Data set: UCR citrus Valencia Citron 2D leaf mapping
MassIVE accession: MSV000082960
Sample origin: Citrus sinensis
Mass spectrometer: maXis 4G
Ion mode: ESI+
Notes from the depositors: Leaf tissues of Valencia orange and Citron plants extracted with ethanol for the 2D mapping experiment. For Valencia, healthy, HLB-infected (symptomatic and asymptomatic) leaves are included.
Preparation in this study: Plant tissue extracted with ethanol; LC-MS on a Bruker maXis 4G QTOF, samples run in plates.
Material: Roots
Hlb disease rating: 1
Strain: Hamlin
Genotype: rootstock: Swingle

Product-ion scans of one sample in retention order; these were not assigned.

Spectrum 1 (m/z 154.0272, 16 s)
154.028 (100), 130.022 (14), 110.074 (13), 112.013 (8), 148.022 (4)

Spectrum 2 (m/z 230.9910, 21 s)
229.087 (100), 212.010 (81), 175.039 (59), 189.006 (56), 176.047 (42), 188.045 (41), 230.993 (39), 221.011 (36), 229.154 (36), 145.061 (36)

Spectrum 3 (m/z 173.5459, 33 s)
171.044 (100), 162.037 (32), 172.043 (14), 137.029 (12), 150.017 (10), 124.972 (6), 163.178 (6), 128.022 (5), 144.104 (5), 133.002 (5)

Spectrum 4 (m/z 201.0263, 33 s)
171.044 (100), 148.989 (31), 176.975 (25), 162.040 (25), 197.036 (18), 137.029 (17), 173.009 (17), 177.018 (14), 158.037 (13), 147.114 (13)

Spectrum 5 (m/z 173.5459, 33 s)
171.043 (100), 150.013 (16), 162.040 (12), 170.044 (8), 162.017 (8), 133.015 (7), 110.014 (6), 99.022 (6), 139.082 (6), 163.038 (6)

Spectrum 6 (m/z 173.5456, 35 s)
171.043 (100), 162.039 (36), 150.007 (7), 87.042 (6), 110.973 (6), 130.026 (5), 142.998 (5), 102.974 (5), 127.033 (5), 139.039 (4)

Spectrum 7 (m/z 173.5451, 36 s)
171.043 (100), 162.035 (19), 170.050 (11), 158.997 (10), 111.064 (9), 150.017 (9), 116.986 (8), 156.964 (8), 160.071 (7), 110.978 (7)

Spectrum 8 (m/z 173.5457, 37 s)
171.041 (100), 162.032 (14), 124.990 (12), 132.000 (8), 133.019 (8), 127.041 (7), 156.911 (7), 136.959 (7), 151.014 (6), 114.980 (6)

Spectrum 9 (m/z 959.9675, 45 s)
959.956 (100), 922.003 (78), 565.969 (18), 303.116 (16), 312.079 (16), 259.950 (13), 667.048 (13), 729.648 (13), 730.828 (13), 289.110 (12)

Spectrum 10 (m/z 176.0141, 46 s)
156.959 (100), 147.048 (48), 136.023 (37), 133.100 (31), 106.994 (24), 165.998 (24), 176.013 (23)

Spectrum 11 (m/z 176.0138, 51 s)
125.006 (100), 145.031 (48), 165.014 (45), 131.066 (40), 150.019 (37), 166.991 (37), 170.965 (36), 115.981 (34), 135.980 (34), 84.959 (33)

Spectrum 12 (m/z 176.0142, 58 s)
176.014 (100), 156.964 (81), 106.990 (60), 158.002 (57), 125.009 (45), 140.960 (38), 98.952 (35), 157.087 (35), 129.019 (31), 147.985 (31)

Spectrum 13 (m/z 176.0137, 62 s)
176.014 (100), 156.960 (98), 158.962 (96), 122.019 (93), 107.002 (78), 152.951 (76), 116.072 (73), 156.984 (67), 125.003 (64), 152.100 (58)

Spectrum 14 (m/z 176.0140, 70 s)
125.006 (100), 156.966 (97), 165.054 (64), 161.026 (52), 152.998 (50), 169.952 (45), 134.999 (39), 176.015 (39), 129.057 (36), 135.951 (36)

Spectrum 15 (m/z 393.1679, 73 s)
393.169 (100), 232.097 (57), 308.151 (29), 143.033 (27), 171.069 (17), 85.027 (10), 290.156 (10), 189.079 (10), 374.219 (9), 309.168 (8)

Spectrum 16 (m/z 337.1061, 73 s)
337.108 (100), 160.084 (18), 276.913 (16), 275.098 (14), 91.055 (13), 319.070 (12), 239.074 (11), 147.047 (10), 155.077 (10), 247.064 (9)

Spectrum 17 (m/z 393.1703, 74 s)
393.171 (100), 232.098 (95), 171.066 (37), 234.112 (18), 143.035 (17), 147.043 (15), 233.100 (12), 292.088 (10), 189.081 (9), 190.088 (9)

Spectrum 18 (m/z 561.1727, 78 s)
188.072 (100), 205.098 (82), 147.045 (19), 146.059 (18), 189.075 (13), 118.068 (7), 206.104 (7), 159.094 (4), 132.079 (4), 144.081 (4)

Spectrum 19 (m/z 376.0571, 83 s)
147.044 (100), 233.028 (14), 148.048 (8), 119.049 (7)

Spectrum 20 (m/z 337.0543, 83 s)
337.054 (100), 147.043 (38), 119.050 (13), 130.063 (7), 319.061 (7), 105.032 (6), 233.049 (5), 276.122 (5), 127.046 (5), 307.099 (4)

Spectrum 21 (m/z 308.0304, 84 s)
306.136 (100), 218.082 (71), 246.112 (45), 188.072 (41), 285.016 (36), 288.120 (30), 147.042 (24), 198.037 (23), 288.075 (18), 296.124 (18)

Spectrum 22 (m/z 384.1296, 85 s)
222.076 (100), 384.128 (58), 207.054 (39), 177.056 (32), 145.031 (13), 223.080 (13), 208.058 (6), 147.037 (6), 382.144 (4), 220.091 (4)

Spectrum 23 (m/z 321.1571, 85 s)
321.156 (100), 147.045 (47), 175.119 (27), 145.050 (11), 281.034 (10), 177.053 (9), 119.050 (9), 148.055 (8), 216.992 (8), 145.029 (7)

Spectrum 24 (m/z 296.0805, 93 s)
163.039 (100), 273.064 (76), 237.028 (11), 264.063 (11), 285.074 (9), 255.057 (8), 282.072 (7), 291.039 (7), 161.016 (6), 219.020 (6)

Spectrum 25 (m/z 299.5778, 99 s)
279.064 (100), 193.051 (90), 288.071 (18), 270.059 (18), 237.029 (17), 194.056 (10), 297.073 (10), 85.027 (10), 189.008 (9), 270.306 (9)

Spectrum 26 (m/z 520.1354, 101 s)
193.051 (100), 520.136 (47), 355.103 (32), 331.103 (14), 194.054 (9), 501.174 (8), 215.031 (8), 356.102 (8), 85.028 (7), 129.054 (6)

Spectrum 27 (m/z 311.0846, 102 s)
279.065 (100), 237.031 (19), 193.049 (12), 143.007 (11), 121.027 (11), 297.074 (11), 161.022 (10), 97.033 (10), 85.028 (9), 255.086 (8)

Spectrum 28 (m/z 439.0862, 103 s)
439.084 (100), 192.066 (89), 229.048 (38), 276.123 (37), 207.065 (33), 258.116 (30), 233.025 (29), 177.043 (27), 175.042 (26), 127.111 (21)

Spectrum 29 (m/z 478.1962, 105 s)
251.065 (100), 167.075 (24), 269.078 (23), 145.055 (19), 177.054 (19), 316.149 (13), 281.108 (12), 286.130 (12), 357.099 (12), 229.079 (11)

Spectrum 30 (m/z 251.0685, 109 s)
251.070 (100), 85.028 (23), 134.046 (16), 98.973 (16), 229.093 (15), 246.241 (14), 208.145 (13), 158.995 (13), 214.081 (12), 127.039 (12)
